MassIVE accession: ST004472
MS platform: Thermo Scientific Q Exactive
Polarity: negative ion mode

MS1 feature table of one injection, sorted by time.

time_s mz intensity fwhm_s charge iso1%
172 423.152 4.8e4 3 - -
172 159.102 4.0e4 3 - -
173 445.199 4.2e5 6 1 22
173 391.289 1.1e5 3 - -
173 355.168 6.5e4 5 - -
173 118.918 5.6e4 12 - -
174 136.026 1.3e5 9 - -
174 150.009 8.6e4 6 - -
174 105.960 5.2e4 191 - -
174 84.009 4.8e4 6 - -
174 129.092 2.2e5 8 - -
174 108.021 8.5e4 6 - -
174 107.050 7.3e4 10 - -
174 255.010 7.0e4 5 - -
174 110.025 4.8e4 26 - -
174 187.054 4.1e4 3 - -
175 154.014 3.6e5 17 1 9
175 157.040 4.4e4 4 - -
176 96.977 1.3e5 18 - -
176 194.906 9.8e4 19 - -
176 150.002 4.9e4 56 - -
176 405.286 4.9e4 6 - -
176 90.010 4.3e4 177 - -
176 225.171 4.0e4 3 - -
176 491.358 2.4e5 5 1 31
177 128.071 5.0e4 8 - -
177 223.037 4.8e4 3 - -
177 100.004 4.6e4 7 - -
178 241.039 4.3e5 6 1 6
178 137.986 1.3e5 7 - -
178 336.898 8.1e4 15 - -
178 242.038 7.0e4 6 - -
178 195.033 4.6e4 6 - -
178 301.060 6.8e4 6 - -
178 155.082 6.4e4 8 - -
178 181.036 6.0e4 6 - -
178 136.016 4.4e4 10 - -
179 217.062 1.1e5 6 - -
180 139.015 5.8e4 11 - -
180 466.302 4.2e4 6 - -
181 514.284 1.4e5 6 1 32
181 251.013 8.6e4 16 - -
181 345.087 4.2e4 9 - -
181 115.076 3.3e5 14 1 7
181 219.106 9.0e4 5 - -
181 146.061 8.6e4 6 - -
181 139.007 6.9e4 5 - -
183 311.150 7.6e4 5 - -
183 209.045 6.8e4 6 - -
184 171.102 7.7e4 30 - -
184 206.082 5.4e4 6 - -
185 885.549 1.6e5 6 1 53
185 248.080 4.3e4 9 - -
185 790.539 1.1e5 4 1 47
185 183.041 8.4e4 6 - -
186 766.539 3.8e5 4 1 43
186 762.508 1.2e5 4 1 47
186 84.020 1.1e5 6 - -
186 136.891 6.4e4 6 - -
186 764.524 6.4e4 4 1 50
186 71.013 5.7e4 21 - -
187 134.894 1.9e5 5 - -
187 158.124 1.8e5 5 1 10
187 157.998 1.3e5 13 - -
187 738.508 1.0e5 4 1 52
187 166.051 8.7e4 7 - -
187 742.539 4.3e4 4 - -
187 98.025 1.6e5 30 - -
187 242.176 1.3e5 4 1 15
188 136.040 1.1e5 13 - -
188 157.087 6.1e4 40 - -
188 108.045 5.0e4 10 - -
188 116.050 4.6e4 5 - -
188 117.056 4.5e4 14 - -
188 120.057 4.1e4 6 - -
188 172.040 1.8e5 6 1 12
188 149.024 1.3e5 13 - -
188 92.025 1.3e5 6 - -
188 81.046 8.8e4 6 - -
188 215.082 5.3e4 5 - -
188 866.554 4.7e4 6 1 52
189 91.022 1.9e5 8 - -
189 85.029 1.9e5 11 - -
189 137.024 1.8e5 5 1 8
189 93.034 1.7e5 7 - -
189 868.607 1.7e5 6 1 52
189 840.575 1.3e5 6 1 44
189 870.586 1.2e5 6 1 50
189 241.073 1.1e5 6 - -
189 842.555 9.4e4 6 1 56
189 239.033 8.1e4 5 - -
189 167.020 6.7e4 6 - -
189 816.575 6.3e4 6 1 55
189 235.181 5.8e4 6 - -
189 106.041 5.1e4 11 - -
189 864.575 5.0e4 6 1 55
189 313.094 4.8e4 5 - -
189 818.554 4.6e4 6 1 62
189 170.082 4.2e4 7 - -
189 140.046 4.1e4 5 - -
